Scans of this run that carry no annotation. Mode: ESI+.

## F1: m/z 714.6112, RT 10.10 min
m/e INTENSITY
367.3381 144
369.3524 999
385.3463 104
714.6048 668

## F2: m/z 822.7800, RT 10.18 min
m/e INTENSITY
521.4581 85
522.4617 278
523.4649 367
524.4753 249
525.4795 229
547.4732 191
548.4775 675
549.4825 999
550.4938 828
551.4962 968
575.5032 97
576.5083 421
577.5114 543
578.5266 77
579.5276 111
605.5417 40
805.7201 90
820.1172 37

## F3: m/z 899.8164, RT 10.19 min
m/e INTENSITY
287.2379 47
288.2423 59
313.2723 45
575.5000 163
576.5081 631
577.5132 999
578.5131 715
598.4892 78
599.4980 142
600.5018 213
601.5109 247
602.5128 198
603.5258 89
604.5364 49
624.5068 100
625.5096 244
626.5154 237
627.5287 121
628.5293 108
864.7453 62
882.7583 780
896.9046 44

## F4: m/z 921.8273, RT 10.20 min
m/e INTENSITY
293.2266 35
311.2379 67
312.2409 43
313.2724 68
314.2767 30
575.5057 692
576.5090 999
577.5206 46
578.5205 77
599.5051 111
600.5077 195
622.4923 66
623.5031 120
624.5093 252
647.5011 125
648.5091 349
650.5197 62
904.7530 395
918.8344 55

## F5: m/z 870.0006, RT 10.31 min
m/e INTENSITY
184.0721 194
264.2728 97
265.2612 116
549.5052 335
551.4991 140
572.4786 57
573.4883 404
575.5067 143
577.5203 391
597.4836 534
597.5064 175
599.4677 58
603.5540 88
782.5278 56
782.5616 999
786.6089 67
801.6772 101
804.5010 101
811.6034 79
811.6625 610
834.8126 103
852.7217 417

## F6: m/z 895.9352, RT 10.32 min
m/e INTENSITY
293.2278 50
311.2426 57
313.2798 57
550.4879 70
551.5034 999
575.5104 149
576.5055 69
577.3865 48
577.5259 130
597.4943 58
623.5019 511
830.6764 180
860.6785 52
860.7152 321
878.7371 134
879.7448 111
879.7709 59
892.8534 81

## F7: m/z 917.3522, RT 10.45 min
m/e INTENSITY
610.9134 40
611.8825 270
612.8873 925
613.8935 752
614.8989 200
914.4260 47
917.3508 999

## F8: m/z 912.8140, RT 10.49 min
m/e INTENSITY
577.5200 46
589.5194 53
591.5397 79
603.5335 70
607.8555 159
608.8623 796
609.8693 885
610.8757 746
611.8807 508
612.8861 310
613.5189 81
613.8907 132
615.5367 28
625.5226 27
639.5364 41
894.8643 130
895.7768 80
912.8071 999

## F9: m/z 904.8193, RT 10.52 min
m/e INTENSITY
577.5117 9
578.5208 17
579.5280 20
580.5328 15
601.5179 17
602.5260 44
603.5305 95
604.5288 152
605.5385 123
606.5428 84
607.5489 41
629.5478 10
630.5515 21
631.5523 21
869.8113 6
887.7983 66
904.8192 999

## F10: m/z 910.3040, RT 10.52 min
m/e INTENSITY
604.8428 9
605.8443 115
606.8488 152
607.8527 153
608.8600 148
609.8641 107
610.8765 71
611.8804 47
612.8899 31
627.5301 6
910.3088 999

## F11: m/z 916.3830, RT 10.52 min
m/e INTENSITY
610.8762 150
611.8810 999
612.8879 939
613.8939 479
614.8953 56

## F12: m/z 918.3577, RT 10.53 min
m/e INTENSITY
612.8882 218
613.8936 828
614.9008 228
915.4254 26
918.3563 999

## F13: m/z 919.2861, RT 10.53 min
m/e INTENSITY
612.8876 73
613.8947 675
614.8978 999
615.8997 112

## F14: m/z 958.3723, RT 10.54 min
m/e INTENSITY
59.0619 30
88.1118 16
102.1256 18
605.5693 9
611.8704 9
611.8931 8
674.5200 7
955.2687 11
956.7472 17
956.7816 11
958.3752 999

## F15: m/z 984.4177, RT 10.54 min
m/e INTENSITY
88.1116 97
102.1270 97
714.6276 8
981.2415 6
984.4074 999

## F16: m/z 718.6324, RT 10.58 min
m/e INTENSITY
135.1120 45
149.1294 80
163.1402 38
184.0719 66
259.2393 50
329.2500 50
330.2460 53
369.3420 78
369.3585 128
370.3557 718
371.3603 999
372.3634 885
373.3646 259
395.3666 88
396.3670 86
397.3745 123
398.3859 115
399.3957 113
603.5358 55
700.6980 45
701.6031 69
701.6229 184

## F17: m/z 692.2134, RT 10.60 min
m/e INTENSITY
161.1316 31
369.3524 629
370.3560 999
371.3596 509
675.6013 31

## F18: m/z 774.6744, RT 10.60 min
m/e INTENSITY
60.0446 16
100.1120 16
102.0916 368
102.1275 91
184.0701 17
343.1881 22
369.3544 239
370.3502 13
470.4377 57
470.4642 13
673.5913 11
774.6779 999

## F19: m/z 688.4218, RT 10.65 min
m/e INTENSITY
367.3350 38
369.3527 999
391.2840 32
392.2912 50
393.2841 36
688.4181 35

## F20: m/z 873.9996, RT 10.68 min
m/e INTENSITY
123.1204 96
261.2233 93
264.2683 141
369.3430 89
573.4908 249
574.4648 125
574.5113 402
575.4984 560
576.4878 430
576.5157 999
577.5172 795
578.5309 236
599.5060 396
600.4930 212
600.5148 817
601.5284 524
602.5235 334
602.5541 170
758.5980 127
786.5954 514
856.7421 520
856.7941 101

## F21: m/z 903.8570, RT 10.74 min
m/e INTENSITY
575.5055 52
576.5083 95
577.5210 104
578.5242 170
601.5208 181
602.5244 353
603.5364 628
604.5393 999
605.5524 174
606.5551 334
629.5506 101
630.5560 217
632.5724 32
886.7972 176
900.9374 34

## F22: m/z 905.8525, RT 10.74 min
m/e INTENSITY
576.5133 60
577.5159 73
578.5237 103
579.5228 116
580.5325 75
601.5167 36
602.5235 119
603.5272 324
604.5376 715
605.5421 999
606.5473 909
607.5571 236
608.5630 194
630.5590 62
631.5598 140
632.5621 133
633.5739 37
888.8040 145
902.9402 30

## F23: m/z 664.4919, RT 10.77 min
m/e INTENSITY
189.1669 52
369.3520 999
551.3600 33
552.3221 105
552.3484 50
608.3697 35
608.3993 188
629.5305 80
629.5575 53
647.5648 125

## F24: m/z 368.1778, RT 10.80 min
m/e INTENSITY
88.1121 999
89.1157 478
90.1191 70

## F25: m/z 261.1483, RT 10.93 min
m/e INTENSITY
88.1129 44
95.0825 183
98.9739 999
99.9765 422
100.0282 187
135.1156 54
139.9970 166
141.0025 167
142.0267 56
142.0410 223
158.9872 59
158.9978 59
201.0678 399
219.0986 69
244.1573 73

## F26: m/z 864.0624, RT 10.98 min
m/e INTENSITY
562.5334 37
563.5417 439
564.5413 999
565.5562 37
566.5645 80
589.5569 51
590.5611 158
591.5715 35
592.5734 56
603.5373 48
604.5407 128
846.7986 164

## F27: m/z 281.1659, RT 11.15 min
m/e INTENSITY
121.0282 38
122.0305 36
149.0222 576
150.0258 853
151.0278 999
205.0864 34
206.0882 74
207.0919 195
281.1647 234

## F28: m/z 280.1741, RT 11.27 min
m/e INTENSITY
121.0278 49
122.0312 42
149.0228 999
150.0263 967
205.0858 59
206.0897 144

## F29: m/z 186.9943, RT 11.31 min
m/e INTENSITY
85.9462 35
88.0235 55
95.0829 34
104.9918 999
113.9388 37
113.9720 44
127.0558 39
127.9556 116
145.0951 84
145.9626 73
151.0778 43
169.0835 64
169.9674 272
186.9960 599

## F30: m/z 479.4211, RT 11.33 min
m/e INTENSITY
88.1120 999
89.1150 229

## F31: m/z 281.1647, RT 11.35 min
m/e INTENSITY
121.0281 38
122.0311 33
149.0223 573
150.0262 819
151.0277 999
205.0831 35
206.0901 80
207.0912 191
281.1672 250

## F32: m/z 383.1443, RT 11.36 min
m/e INTENSITY
301.1421 999
383.1444 107

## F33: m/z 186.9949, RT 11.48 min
m/e INTENSITY
88.0196 41
104.9921 999
105.0321 34
113.9383 35
127.9557 94
128.0729 37
145.1014 54
169.9655 151
186.9935 421

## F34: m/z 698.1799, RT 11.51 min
m/e INTENSITY
521.1438 117
594.1693 169
638.1604 999
656.1736 161
698.1812 646

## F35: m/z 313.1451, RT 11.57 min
m/e INTENSITY
91.0545 659
105.0289 158
149.0220 999
187.0335 92
205.0875 328
210.9268 38
226.9872 107
230.9387 40
239.0654 32
244.9463 37
252.9111 35
266.9759 50
269.0371 291
296.2248 51
313.1425 416

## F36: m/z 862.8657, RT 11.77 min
m/e INTENSITY
505.4989 13
533.5308 19
535.5446 33
561.5616 168
563.5775 382
589.5926 195
591.6083 65
780.5565 20
845.7359 13
845.8402 25
862.8596 999

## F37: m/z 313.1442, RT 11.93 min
m/e INTENSITY
91.0542 684
105.0276 151
149.0225 999
187.0297 59
205.0840 279
226.9891 121
230.9398 34
239.0693 42
244.9547 41
254.1406 36
269.0340 243
281.2501 43
313.1442 638

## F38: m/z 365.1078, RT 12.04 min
m/e INTENSITY
88.1121 121
128.9517 63
149.0225 162
203.0525 47
205.0867 57
238.9720 49
263.0185 126
278.9281 37
279.1602 81
300.8847 64
304.9333 40
304.9528 59
306.2266 37
320.2947 999
320.9762 147
330.2534 55

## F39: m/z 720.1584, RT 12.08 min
m/e INTENSITY
351.2324 32
521.1367 57
544.1319 43
579.5267 30
616.1653 138
618.1851 40
660.1412 864
678.1569 191
720.1666 999

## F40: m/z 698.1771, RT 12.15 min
m/e INTENSITY
521.1405 95
594.1706 161
638.1581 999
656.1705 121
698.1818 635

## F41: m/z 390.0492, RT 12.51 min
m/e INTENSITY
88.1127 316
102.1248 130
111.0899 84
149.0239 423
150.0312 109
263.2418 96
264.0188 169
267.0041 202
281.2493 66
313.2780 193
329.9253 72
346.0260 147
348.9931 268
349.0631 370
355.0721 355
355.2530 588
355.2824 999
357.0753 75
373.1008 153
373.2160 124
373.2396 191
373.3174 651

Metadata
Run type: pooled QC
Study: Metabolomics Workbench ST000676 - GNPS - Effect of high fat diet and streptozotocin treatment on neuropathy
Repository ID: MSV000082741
